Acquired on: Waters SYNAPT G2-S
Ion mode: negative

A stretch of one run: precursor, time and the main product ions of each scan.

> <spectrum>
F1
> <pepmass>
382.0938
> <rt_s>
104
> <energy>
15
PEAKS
(107.0356 0.07)
(115.0025 0.06)
(124.0167 0.10)
(134.0466 1.00)
(138.0288 0.09)
(151.0258 0.09)
(162.0782 0.07)
(181.0353 0.34)
(182.0384 0.06)
(206.0665 0.32)
(218.9942 0.09)
(219.9974 0.07)
(266.0837 0.09)
(382.0956 0.13)

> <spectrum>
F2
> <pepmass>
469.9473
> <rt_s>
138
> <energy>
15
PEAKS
(79.9573 0.02)
(93.0346 0.20)
(94.0389 0.01)
(121.0650 0.02)
(165.0556 0.02)
(172.9907 1.00)
(173.9935 0.06)
(174.9854 0.03)
(203.0004 0.01)
(245.0110 0.03)

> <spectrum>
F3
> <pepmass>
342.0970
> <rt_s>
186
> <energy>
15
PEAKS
(79.9572 0.03)
(93.9724 0.01)
(106.9807 0.02)
(124.0071 0.13)
(126.0032 0.01)
(191.1064 0.01)
(269.0694 0.04)
(278.1365 0.01)
(342.0970 1.00)

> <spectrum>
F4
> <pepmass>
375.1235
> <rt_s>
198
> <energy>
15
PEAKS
(85.0301 0.08)
(113.0242 0.05)
(114.0306 0.06)
(117.0171 0.04)
(137.0962 0.25)
(138.1017 0.05)
(155.1061 0.45)
(175.0228 0.04)
(181.0877 0.06)
(191.0334 0.04)
(199.0960 1.00)
(204.0086 0.05)
(232.1083 0.04)
(308.0752 0.06)

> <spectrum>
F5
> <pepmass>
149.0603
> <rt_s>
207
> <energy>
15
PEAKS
(99.3299 1.00)

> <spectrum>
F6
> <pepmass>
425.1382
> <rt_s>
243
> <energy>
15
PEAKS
(85.0305 0.39)
(97.0640 0.19)
(113.0238 0.15)
(129.0181 0.15)
(135.0437 0.37)
(159.0771 0.17)
(176.0303 0.22)
(183.1027 0.30)
(205.1217 1.00)
(243.1111 0.15)
(253.1748 0.31)
(318.1725 0.39)
(381.1018 0.31)
(425.1380 0.53)

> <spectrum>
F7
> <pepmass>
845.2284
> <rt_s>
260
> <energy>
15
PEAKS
(133.0140 0.02)
(189.0900 0.02)
(213.0877 0.16)
(214.0912 0.02)
(231.0984 0.02)
(257.0768 0.42)
(258.0800 0.05)
(271.0915 0.08)
(272.0958 0.02)
(411.1229 0.04)
(433.1040 1.00)
(434.1067 0.19)
(435.1098 0.04)
(845.2266 0.02)

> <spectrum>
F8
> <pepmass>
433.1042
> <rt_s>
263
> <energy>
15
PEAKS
(145.1016 0.04)
(189.0907 0.64)
(190.0951 0.08)
(209.0556 0.05)
(211.0722 0.20)
(213.0879 1.00)
(214.0907 0.11)
(231.0980 0.15)
(257.0771 0.77)
(258.0799 0.11)
(271.0918 0.84)
(272.0936 0.10)
(272.0987 0.05)
(433.1056 0.11)

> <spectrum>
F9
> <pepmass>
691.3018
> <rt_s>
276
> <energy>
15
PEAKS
(113.0243 0.02)
(345.1500 1.00)
(346.1530 0.15)
(347.1549 0.02)

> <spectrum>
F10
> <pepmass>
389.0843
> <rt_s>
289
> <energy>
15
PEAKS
(137.0243 0.14)
(166.0257 0.20)
(167.0343 0.34)
(180.0413 0.49)
(181.0473 0.15)
(218.0931 0.15)
(233.0795 0.33)
(233.1169 0.16)
(235.0950 0.64)
(236.0983 0.15)
(248.1011 0.20)
(250.1182 0.14)
(307.1136 0.21)
(389.0842 1.00)

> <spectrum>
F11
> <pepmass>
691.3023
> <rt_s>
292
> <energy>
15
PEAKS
(113.0238 0.02)
(345.1500 1.00)
(346.1536 0.15)
(347.1544 0.03)

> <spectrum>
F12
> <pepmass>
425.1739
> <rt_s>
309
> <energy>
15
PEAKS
(136.0525 0.06)
(149.0609 0.17)
(150.0638 0.04)
(150.0684 0.04)
(151.0744 0.03)
(183.8035 0.04)
(204.1137 0.04)
(218.1297 0.11)
(219.1365 1.00)
(220.1409 0.24)
(221.1408 0.03)
(263.1251 0.49)
(264.1282 0.08)
(425.1726 0.26)

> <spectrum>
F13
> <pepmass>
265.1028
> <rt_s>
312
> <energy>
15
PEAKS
(121.0654 0.21)
(145.0623 0.11)
(151.1110 0.14)
(157.0963 0.06)
(161.0948 0.07)
(163.0367 0.07)
(165.0537 1.00)
(166.0586 0.12)
(202.0901 0.08)
(205.1191 0.14)
(219.0989 0.15)
(219.1074 0.20)
(221.1100 0.12)
(265.1029 0.14)

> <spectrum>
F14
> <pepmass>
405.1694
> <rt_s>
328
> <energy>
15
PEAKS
(85.0293 0.33)
(113.0228 0.38)
(124.0749 0.15)
(137.0969 0.12)
(193.0347 0.29)
(229.0843 0.13)
(229.1445 0.39)
(231.1479 0.11)
(233.1490 0.19)
(258.1583 0.10)
(265.8436 0.11)
(270.0833 0.12)
(361.1833 0.46)
(405.1707 1.00)

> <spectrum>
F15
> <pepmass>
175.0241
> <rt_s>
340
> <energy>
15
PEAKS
(112.3838 1.00)

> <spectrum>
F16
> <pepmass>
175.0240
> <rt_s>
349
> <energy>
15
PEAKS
(54.8050 0.41)
(60.6480 0.36)
(80.9368 1.00)
(102.9709 0.75)
(121.2238 0.50)
(147.9609 0.89)

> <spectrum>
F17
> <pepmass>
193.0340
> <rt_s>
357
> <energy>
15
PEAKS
(50.9495 0.95)
(72.0332 0.74)
(72.0669 0.71)
(74.0020 0.76)
(76.8722 0.47)
(82.9251 0.79)
(88.8640 0.76)
(89.0922 0.50)
(93.9773 0.68)
(114.1471 0.50)
(127.9891 1.00)
(149.9761 0.61)
(158.1915 0.74)
(176.9809 0.53)

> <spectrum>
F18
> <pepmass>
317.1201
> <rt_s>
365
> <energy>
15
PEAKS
(72.9943 0.03)
(85.0308 0.18)
(95.0136 0.03)
(99.0105 0.03)
(99.9978 0.06)
(113.0239 0.09)
(141.0913 1.00)
(142.0939 0.04)
(143.0898 0.08)
(147.0324 0.03)
(160.0547 0.03)
(171.0831 0.21)
(193.0332 0.03)
(245.0974 0.03)

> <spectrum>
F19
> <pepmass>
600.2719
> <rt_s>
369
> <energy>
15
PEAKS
(96.9601 0.07)
(600.2719 1.00)

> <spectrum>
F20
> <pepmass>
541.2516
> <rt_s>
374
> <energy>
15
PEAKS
(85.0296 0.01)
(113.0242 0.02)
(275.1981 0.01)
(335.2177 0.03)
(336.2211 0.01)
(541.2539 1.00)

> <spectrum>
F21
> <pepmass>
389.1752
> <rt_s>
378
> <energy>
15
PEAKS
(85.0291 0.18)
(113.0228 0.13)
(129.0190 0.08)
(167.1435 0.28)
(213.1471 1.00)
(215.1628 0.12)
(215.1710 0.08)
(247.1267 0.06)
(255.1580 0.09)
(312.1180 0.09)
(327.1906 0.07)
(328.1851 0.09)
(343.1499 0.06)
(389.1739 0.60)

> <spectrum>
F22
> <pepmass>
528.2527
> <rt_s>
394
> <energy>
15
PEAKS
(74.0250 0.03)
(113.0240 0.03)
(151.0397 0.02)
(152.0455 0.03)
(167.0344 0.03)
(260.1390 0.03)
(275.1635 0.03)
(319.1501 0.03)
(336.1517 0.02)
(386.3006 0.05)
(448.2987 1.00)
(449.3024 0.24)
(450.3049 0.06)
(528.2528 0.77)

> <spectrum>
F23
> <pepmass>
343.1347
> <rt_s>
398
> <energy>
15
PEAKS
(71.0143 0.02)
(85.0300 0.04)
(99.0101 0.02)
(113.0237 0.06)
(129.0192 0.02)
(167.1064 1.00)
(168.1098 0.09)
(169.1112 0.01)

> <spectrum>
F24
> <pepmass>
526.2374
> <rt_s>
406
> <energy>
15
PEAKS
(74.0250 0.04)
(85.0293 0.03)
(96.9604 0.06)
(113.0240 0.06)
(303.1938 0.04)
(319.2245 0.07)
(353.2294 0.03)
(402.2943 0.03)
(446.2829 0.95)
(447.2859 0.23)
(448.2855 0.03)
(448.2990 0.04)
(461.2155 0.03)
(526.2377 1.00)

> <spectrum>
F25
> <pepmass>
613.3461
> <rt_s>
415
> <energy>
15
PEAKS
(595.3347 0.01)
(613.3460 1.00)

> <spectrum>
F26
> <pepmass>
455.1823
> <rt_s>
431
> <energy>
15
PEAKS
(75.0087 0.03)
(85.0290 0.05)
(113.0238 0.05)
(115.0033 0.02)
(161.1329 0.06)
(205.1222 0.03)
(231.0493 0.04)
(249.0580 0.39)
(250.0617 0.05)
(251.0627 0.02)
(267.0689 0.33)
(268.0711 0.05)
(281.2068 0.02)
(455.1828 1.00)

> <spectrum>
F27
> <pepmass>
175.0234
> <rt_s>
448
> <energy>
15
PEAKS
(54.4614 0.77)
(58.5348 1.00)
(104.5562 0.44)
(107.1525 0.56)
(114.0304 0.31)
(159.8913 0.60)
(164.0546 0.46)

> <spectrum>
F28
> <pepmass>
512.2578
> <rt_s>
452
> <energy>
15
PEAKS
(74.0250 0.01)
(96.9594 0.02)
(386.3015 0.01)
(388.3144 0.06)
(389.3218 0.03)
(432.3035 1.00)
(433.3070 0.29)
(434.3102 0.04)
(465.2412 0.01)
(512.2581 0.71)

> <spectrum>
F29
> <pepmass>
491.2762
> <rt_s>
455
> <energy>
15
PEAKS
(51.9168 0.08)
(110.1151 0.14)
(140.0091 0.10)
(260.8658 0.09)
(271.1623 0.12)
(275.3294 0.08)
(313.2322 0.09)
(315.1937 0.21)
(315.2485 0.34)
(316.2511 0.15)
(362.8587 0.08)
(429.2814 0.12)
(447.2181 0.08)
(491.2730 1.00)

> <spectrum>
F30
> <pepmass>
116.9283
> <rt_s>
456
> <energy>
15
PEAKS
(99.9173 0.16)
(99.9256 1.00)
(100.1137 0.14)
(108.9000 0.22)
(116.9281 0.39)

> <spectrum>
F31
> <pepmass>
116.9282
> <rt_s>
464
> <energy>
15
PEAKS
(54.9058 0.22)
(71.0524 0.27)
(84.9298 0.10)
(99.9263 1.00)
(116.9300 0.38)

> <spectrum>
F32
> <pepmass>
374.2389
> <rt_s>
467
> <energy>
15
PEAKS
(189.1007 0.02)
(197.1524 0.01)
(199.1713 0.01)
(232.1067 0.12)
(233.1065 0.02)
(245.1084 0.01)
(272.1718 0.01)
(289.1770 0.01)
(290.1841 0.05)
(291.1831 0.01)
(291.1889 0.01)
(316.1621 0.02)
(358.2094 0.02)
(374.2386 1.00)

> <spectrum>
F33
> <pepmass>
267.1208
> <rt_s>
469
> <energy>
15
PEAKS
(132.9042 0.47)
(148.8981 0.51)
(153.0167 0.33)
(159.8912 0.27)
(167.1049 0.43)
(197.0238 0.35)
(223.1320 0.63)
(223.1713 1.00)
(224.1363 0.31)
(224.1716 0.47)
(241.2213 0.35)

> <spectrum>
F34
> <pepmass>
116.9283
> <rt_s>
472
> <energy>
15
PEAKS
(57.0170 0.20)
(76.9643 0.11)
(85.9520 0.10)
(89.0535 0.10)
(97.0323 0.23)
(97.9966 0.23)
(99.9264 1.00)
(100.9282 0.77)
(102.0963 0.16)
(104.0050 0.21)
(116.9272 0.97)

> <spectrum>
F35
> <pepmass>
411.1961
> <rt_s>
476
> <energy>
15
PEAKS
(85.0289 0.29)
(183.0128 0.19)
(219.1722 0.15)
(235.1608 0.28)
(235.1659 0.57)
(235.1729 1.00)
(236.1702 0.34)
(237.1772 0.20)
(248.1856 0.20)
(255.8543 0.22)
(257.0631 0.21)
(324.8409 0.22)
(367.2319 0.17)
(411.1918 0.19)

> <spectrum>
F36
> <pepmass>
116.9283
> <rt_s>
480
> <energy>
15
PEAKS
(55.0435 0.17)
(70.0721 0.29)
(91.8739 0.14)
(99.9248 1.00)
(99.9281 0.32)
(116.9288 0.65)

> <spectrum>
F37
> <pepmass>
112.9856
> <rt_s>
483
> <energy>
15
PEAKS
(53.9044 0.38)
(61.9701 0.37)
(63.9352 0.25)
(71.1040 0.31)
(89.9125 0.23)
(99.9255 1.00)

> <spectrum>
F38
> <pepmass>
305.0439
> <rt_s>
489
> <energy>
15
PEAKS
(84.9381 0.06)
(99.9255 0.16)
(116.9280 1.00)
(117.9274 0.19)
(118.9287 0.04)
(133.1017 0.04)
(175.1047 0.03)
(175.1111 0.21)
(241.0294 0.05)
(243.0458 0.23)
(244.0504 0.08)
(261.0565 0.11)
(262.0621 0.03)
(305.0427 0.08)

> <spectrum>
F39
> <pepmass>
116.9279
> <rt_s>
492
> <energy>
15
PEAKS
(63.0452 0.13)
(95.9497 0.15)
(99.9254 1.00)
(101.9224 0.10)
(104.0245 0.20)
(116.9269 0.15)

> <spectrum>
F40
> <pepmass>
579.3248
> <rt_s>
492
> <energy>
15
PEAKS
(58.9859 0.53)
(89.0264 0.26)
(150.9212 0.36)
(161.0434 0.39)
(194.8977 0.27)
(194.9712 0.30)
(206.9951 0.30)
(221.0677 1.00)
(222.0346 0.24)
(253.2211 0.44)
(413.2545 0.30)
(445.2685 0.29)
(469.0804 0.33)
(577.0594 0.32)

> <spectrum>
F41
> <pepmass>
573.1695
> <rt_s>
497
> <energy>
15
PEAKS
(116.9292 0.34)
(242.9843 0.65)
(274.3413 0.55)
(292.7961 0.34)
(358.8755 0.48)
(370.1653 0.53)
(421.1335 0.56)
(452.8766 0.69)
(479.1891 0.45)
(505.3134 0.56)
(509.2041 0.47)
(512.8616 0.73)
(548.8702 0.50)
(573.1650 1.00)

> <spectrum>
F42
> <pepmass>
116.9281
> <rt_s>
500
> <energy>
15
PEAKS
(61.9536 0.33)
(66.8802 0.28)
(75.8874 0.15)
(83.9314 0.20)
(99.9254 1.00)
(105.0560 0.32)
(110.9398 0.16)
(116.9294 0.61)

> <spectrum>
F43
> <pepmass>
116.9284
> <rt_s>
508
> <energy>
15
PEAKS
(73.9265 0.09)
(99.9272 1.00)
(100.1017 0.11)
(116.9287 0.33)

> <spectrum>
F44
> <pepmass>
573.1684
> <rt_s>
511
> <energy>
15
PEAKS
(149.0000 0.13)
(242.9753 0.05)
(257.7838 0.05)
(267.1478 0.08)
(276.7215 0.06)
(299.2400 0.10)
(330.1908 0.07)
(356.2355 0.06)
(385.6866 0.12)
(479.1901 0.36)
(509.2013 0.36)
(510.2041 0.18)
(516.2695 0.07)
(573.1683 1.00)

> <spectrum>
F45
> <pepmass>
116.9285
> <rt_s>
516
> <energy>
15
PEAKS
(67.9173 0.11)
(86.9342 0.12)
(99.9257 1.00)
(100.9259 0.46)
(101.1257 0.35)
(115.0201 0.11)
(116.9252 0.15)
(116.9301 0.66)

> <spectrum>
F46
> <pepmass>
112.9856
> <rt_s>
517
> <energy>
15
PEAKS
(99.9261 1.00)

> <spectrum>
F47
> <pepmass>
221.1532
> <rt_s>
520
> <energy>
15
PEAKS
(54.0442 0.04)
(89.9875 0.06)
(115.8441 0.05)
(135.1306 0.04)
(147.0447 0.04)
(155.9476 0.05)
(158.8741 0.05)
(159.9610 0.05)
(189.0917 0.06)
(205.1190 0.21)
(205.1253 0.17)
(206.1248 0.11)
(206.1311 0.08)
(221.1519 1.00)

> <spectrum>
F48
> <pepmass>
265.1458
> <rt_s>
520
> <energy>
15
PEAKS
(71.8963 0.20)
(96.9612 1.00)
(98.9563 0.19)
(98.9609 0.24)
(128.9761 0.16)
(135.0083 0.22)
(155.0345 0.31)
(177.8494 0.35)
(221.1488 0.18)
(239.0954 0.25)
(265.1446 0.63)

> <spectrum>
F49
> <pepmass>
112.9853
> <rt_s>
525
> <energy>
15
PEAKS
(99.9253 1.00)

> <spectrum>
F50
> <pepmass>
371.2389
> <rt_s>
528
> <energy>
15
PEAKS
(185.1207 0.12)
(192.9412 0.09)
(253.1188 0.15)
(263.2941 0.09)
(280.2501 0.23)
(297.2439 0.19)
(298.2455 0.17)
(306.2072 0.09)
(314.2076 0.12)
(315.2516 1.00)
(316.2557 0.26)
(324.2386 0.10)
(325.7586 0.09)
(362.2805 0.14)

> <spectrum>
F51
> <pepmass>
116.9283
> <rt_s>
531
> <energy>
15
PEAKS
(56.0555 0.14)
(81.9714 0.08)
(99.9261 1.00)
(100.9263 0.11)
(101.9249 0.25)
(116.9276 0.48)

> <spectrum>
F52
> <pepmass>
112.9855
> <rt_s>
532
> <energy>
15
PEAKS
(55.1451 0.11)
(99.9255 1.00)
(105.6558 0.12)

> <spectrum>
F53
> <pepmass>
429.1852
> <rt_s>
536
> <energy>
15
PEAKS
(99.8922 0.58)
(108.9992 0.37)
(117.8652 0.30)
(120.9963 1.00)
(159.8911 0.50)
(164.7951 0.36)
(172.9955 0.40)
(188.9863 0.37)
(193.0230 0.31)
(341.7546 0.54)
(390.8991 0.56)
(397.9193 0.35)
(420.7159 0.31)
(423.6732 0.31)

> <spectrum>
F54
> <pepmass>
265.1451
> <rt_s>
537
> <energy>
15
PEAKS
(79.9588 0.09)
(96.9601 0.52)
(114.9342 0.08)
(128.9311 0.20)
(208.1701 0.07)
(265.1450 1.00)

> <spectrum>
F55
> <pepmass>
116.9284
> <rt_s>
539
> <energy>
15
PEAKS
(75.0290 0.15)
(99.9264 1.00)
(100.9254 0.27)
(101.9344 0.10)
(116.9286 0.44)

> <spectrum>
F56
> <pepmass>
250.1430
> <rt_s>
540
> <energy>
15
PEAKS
(96.9592 0.01)
(168.9377 0.01)
(188.1220 0.01)
(205.1234 0.02)
(218.0819 0.02)
(218.0895 0.01)
(219.0847 0.01)
(219.0926 0.01)
(220.1476 0.01)
(221.1020 0.01)
(234.1105 0.07)
(235.1179 0.04)
(248.0343 0.01)
(250.1425 1.00)

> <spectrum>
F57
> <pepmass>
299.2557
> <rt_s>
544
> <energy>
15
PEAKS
(94.0250 0.11)
(99.9255 0.22)
(115.9219 0.12)
(116.9276 0.58)
(129.9154 0.15)
(160.0806 0.11)
(219.0643 0.09)
(226.0926 0.10)
(237.0959 0.15)
(255.1022 0.16)
(262.0233 0.35)
(281.2416 0.32)
(294.7535 0.09)
(299.2571 1.00)

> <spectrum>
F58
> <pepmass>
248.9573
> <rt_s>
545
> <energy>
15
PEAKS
(94.9180 0.23)
(151.0156 1.00)
(159.8938 0.21)
(183.0441 0.55)
(205.1165 0.59)
(220.1471 0.27)
(232.8229 0.29)
(233.1030 0.53)

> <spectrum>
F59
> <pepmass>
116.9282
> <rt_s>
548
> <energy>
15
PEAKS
(84.9600 0.52)
(99.9244 1.00)
(106.1254 0.63)
(111.0938 0.24)
(116.9276 0.37)

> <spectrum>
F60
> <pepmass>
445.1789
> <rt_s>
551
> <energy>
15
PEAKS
(69.0271 0.17)
(73.0303 1.00)
(89.9832 0.12)
(103.0279 0.18)
(107.0081 0.20)
(129.9836 0.12)
(135.8993 0.18)
(136.9913 0.63)
(157.1513 0.12)
(198.0655 0.13)
(211.9140 0.16)
(221.1894 0.12)
(321.3313 0.14)
(392.8784 0.11)

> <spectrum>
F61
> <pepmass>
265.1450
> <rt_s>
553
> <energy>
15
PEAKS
(96.9608 1.00)
(99.9249 0.28)
(165.0182 0.22)
(205.9361 0.43)
(207.2455 0.21)
(265.1413 0.62)

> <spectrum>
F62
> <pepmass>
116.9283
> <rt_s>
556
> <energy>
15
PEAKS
(50.0081 0.08)
(75.9109 0.06)
(82.0680 0.06)
(85.0386 0.13)
(85.0648 0.08)
(85.0857 0.06)
(86.0648 0.05)
(93.0596 0.13)
(99.9266 1.00)
(100.9252 0.12)
(101.9226 0.07)
(107.0666 0.05)
(116.9271 0.07)

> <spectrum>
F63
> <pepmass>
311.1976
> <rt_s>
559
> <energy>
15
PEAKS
(82.9567 0.09)
(93.0331 0.23)
(94.0376 0.20)
(119.0480 0.13)
(166.1272 0.14)
(178.0528 0.09)
(183.0091 0.32)
(205.1573 1.00)
(206.1626 0.10)
(221.1764 0.33)
(269.7030 0.09)
(285.9989 0.13)
(306.8957 0.11)
(311.1981 0.60)

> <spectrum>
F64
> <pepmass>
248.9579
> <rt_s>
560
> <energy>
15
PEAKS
(112.9858 0.55)
(145.0372 0.86)
(150.9989 0.52)
(155.9092 0.58)
(161.9195 0.69)
(232.8292 0.83)
(234.1099 1.00)

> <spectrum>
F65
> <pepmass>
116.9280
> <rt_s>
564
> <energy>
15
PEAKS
(56.9472 0.26)
(83.1192 0.11)
(99.9252 1.00)
(100.9239 0.36)
(110.9168 0.16)
(110.9805 0.29)
(116.9280 0.33)

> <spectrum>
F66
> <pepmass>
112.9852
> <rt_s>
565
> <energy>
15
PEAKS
(50.1910 0.21)
(85.1531 0.24)
(99.9256 1.00)

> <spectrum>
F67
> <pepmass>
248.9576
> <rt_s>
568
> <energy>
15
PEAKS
(69.9890 0.50)
(88.9311 0.38)
(95.9927 1.00)
(98.0123 0.68)
(109.8492 0.82)
(112.0355 0.70)
(134.0476 0.42)
(208.8363 1.00)
(213.8874 0.56)
(222.2474 0.47)
(226.9457 0.41)
(228.9755 0.41)
(235.1196 0.55)
(241.2091 0.39)

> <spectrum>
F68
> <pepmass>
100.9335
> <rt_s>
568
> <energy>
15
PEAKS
(53.2380 1.00)

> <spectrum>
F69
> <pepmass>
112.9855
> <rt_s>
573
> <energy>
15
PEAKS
(57.4727 0.06)
(99.9264 1.00)

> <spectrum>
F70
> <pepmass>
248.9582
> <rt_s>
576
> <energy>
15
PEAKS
(60.9641 0.42)
(68.0038 0.54)
(84.9211 1.00)
(107.0890 0.42)
(116.9720 0.43)
(147.1245 0.55)
(162.9316 0.70)
(163.8527 0.46)
(170.0018 0.58)
(197.0300 0.46)
(204.9074 0.48)
(220.8531 0.51)
(221.8574 0.66)
(235.7569 0.49)

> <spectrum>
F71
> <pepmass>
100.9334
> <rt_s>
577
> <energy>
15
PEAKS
(68.0226 0.41)
(83.9311 1.00)
(100.9334 0.89)

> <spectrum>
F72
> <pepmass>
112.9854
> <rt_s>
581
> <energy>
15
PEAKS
(57.1672 0.27)
(91.6206 0.25)
(99.9264 1.00)

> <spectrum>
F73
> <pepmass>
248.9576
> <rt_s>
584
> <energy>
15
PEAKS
(55.0322 0.31)
(62.0789 0.39)
(81.9962 0.68)
(114.9240 0.28)
(116.9294 0.38)
(116.9363 0.36)
(135.1762 0.54)
(157.0012 0.27)
(187.9658 0.52)
(200.2448 0.52)
(217.0018 1.00)
(217.0108 0.54)
(227.8122 0.44)
(228.1385 0.32)

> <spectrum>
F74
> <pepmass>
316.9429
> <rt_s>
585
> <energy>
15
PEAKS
(94.8661 0.28)
(112.9862 0.42)
(113.9861 0.62)
(114.0336 0.30)
(116.9289 0.86)
(196.0505 0.46)
(210.8797 0.40)
(213.0528 0.50)
(234.8380 0.66)
(241.0882 0.88)
(265.7240 0.38)
(270.9089 0.42)
(294.3350 1.00)

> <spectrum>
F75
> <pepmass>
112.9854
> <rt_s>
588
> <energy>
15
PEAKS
(62.0184 0.21)
(66.7081 0.15)
(97.9279 0.16)
(99.9261 1.00)
(101.3736 0.19)

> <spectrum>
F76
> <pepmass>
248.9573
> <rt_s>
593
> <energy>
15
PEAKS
(57.0417 0.47)
(66.9456 0.36)
(119.0500 0.68)
(130.0052 0.83)
(131.9840 0.61)
(134.8357 0.77)
(153.0925 0.36)
(160.0586 0.52)
(161.0915 0.73)
(192.8821 0.45)
(193.9136 1.00)
(201.0841 0.64)
(223.1078 0.35)
(235.1925 0.70)

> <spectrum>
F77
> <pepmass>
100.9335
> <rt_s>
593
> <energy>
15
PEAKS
(77.9579 1.00)
(83.9297 0.49)
(100.9350 0.19)

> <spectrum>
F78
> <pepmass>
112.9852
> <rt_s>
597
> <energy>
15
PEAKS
(97.9284 0.15)
(97.9318 0.07)
(99.9241 1.00)
(100.1418 0.26)

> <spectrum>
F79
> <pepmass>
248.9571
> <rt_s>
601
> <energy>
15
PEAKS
(78.9600 0.51)
(90.0194 0.87)
(101.0275 1.00)
(127.1066 0.58)
(137.0436 0.56)
(150.8729 0.58)
(160.8634 0.60)
(178.9877 0.67)
(179.1837 0.80)
(181.1975 0.62)
(220.9778 0.58)
(221.8105 0.62)
(226.7633 0.58)
(242.7765 0.64)

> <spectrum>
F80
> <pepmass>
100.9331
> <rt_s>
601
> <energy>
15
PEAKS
(84.9326 1.00)

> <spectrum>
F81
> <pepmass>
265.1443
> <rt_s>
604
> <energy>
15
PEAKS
(75.9472 0.08)
(95.9528 0.07)
(96.9601 0.79)
(99.9262 0.05)
(115.9747 0.06)
(116.9269 0.05)
(140.1341 0.04)
(189.0300 0.04)
(206.7843 0.10)
(207.9385 0.04)
(237.1016 0.04)
(238.0807 0.06)
(255.9839 0.04)
(265.1449 1.00)

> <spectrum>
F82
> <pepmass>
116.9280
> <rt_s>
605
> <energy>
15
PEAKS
(99.9260 1.00)
(100.0090 0.23)
(116.9255 0.67)
(116.9288 0.21)

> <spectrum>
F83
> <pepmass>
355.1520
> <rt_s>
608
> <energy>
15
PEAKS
(84.9387 0.06)
(86.9555 0.03)
(99.9255 0.17)
(100.9247 0.04)
(100.9323 0.08)
(101.9329 0.05)
(116.9281 1.00)
(117.9283 0.13)
(225.2189 0.05)
(293.1532 0.07)
(311.1649 0.16)
(312.1662 0.05)
(328.2622 0.03)
(355.1534 0.55)

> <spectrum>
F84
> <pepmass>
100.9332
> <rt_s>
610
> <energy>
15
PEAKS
(83.9327 1.00)
(100.9327 0.42)

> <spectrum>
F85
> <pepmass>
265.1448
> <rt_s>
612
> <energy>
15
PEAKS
(63.9476 0.03)
(79.9569 0.10)
(95.9529 0.02)
(96.9601 0.90)
(97.0063 0.02)
(97.9565 0.04)
(165.9760 0.04)
(179.0347 0.05)
(199.8492 0.07)
(206.9479 0.05)
(217.7585 0.03)
(220.7604 0.05)
(253.7619 0.04)
(265.1449 1.00)

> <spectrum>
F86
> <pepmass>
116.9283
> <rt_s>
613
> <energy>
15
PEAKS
(64.0854 0.12)
(99.9264 1.00)
(100.9259 0.07)
(101.9233 0.13)
(116.9250 0.20)

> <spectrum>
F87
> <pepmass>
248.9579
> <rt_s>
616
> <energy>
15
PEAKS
(57.0401 0.51)
(59.9746 0.49)
(64.0791 0.34)
(92.1162 0.59)
(94.9369 1.00)
(108.9615 0.51)
(114.9901 0.37)
(117.0831 0.34)
(119.9571 0.59)
(147.1039 0.59)
(153.9575 0.42)
(176.9232 0.39)
(178.1161 0.42)
(232.8249 0.72)

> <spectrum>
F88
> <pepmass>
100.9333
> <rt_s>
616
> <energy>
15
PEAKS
(99.9270 0.63)
(100.9317 1.00)

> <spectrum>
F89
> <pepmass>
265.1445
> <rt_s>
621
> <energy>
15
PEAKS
(66.0306 0.03)
(70.0443 0.02)
(79.9578 0.05)
(96.9598 0.49)
(98.9571 0.10)
(104.9455 0.03)
(116.9270 0.08)
(132.9412 0.03)
(140.0365 0.04)
(157.0110 0.03)
(195.0522 0.03)
(205.0560 0.03)
(221.1535 0.05)
(265.1445 1.00)

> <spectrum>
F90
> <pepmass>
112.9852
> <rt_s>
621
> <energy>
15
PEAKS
(99.9259 1.00)

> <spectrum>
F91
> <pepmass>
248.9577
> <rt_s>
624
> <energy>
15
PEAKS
(63.0191 0.79)
(67.0527 1.00)
(67.0990 0.41)
(96.1239 0.37)
(111.9762 0.56)
(120.9980 0.40)
(124.9449 0.37)
(125.1613 0.67)
(131.1516 0.44)
(136.1480 0.40)
(157.8896 0.84)
(195.0639 0.60)
(215.2246 0.67)
(234.0761 0.44)
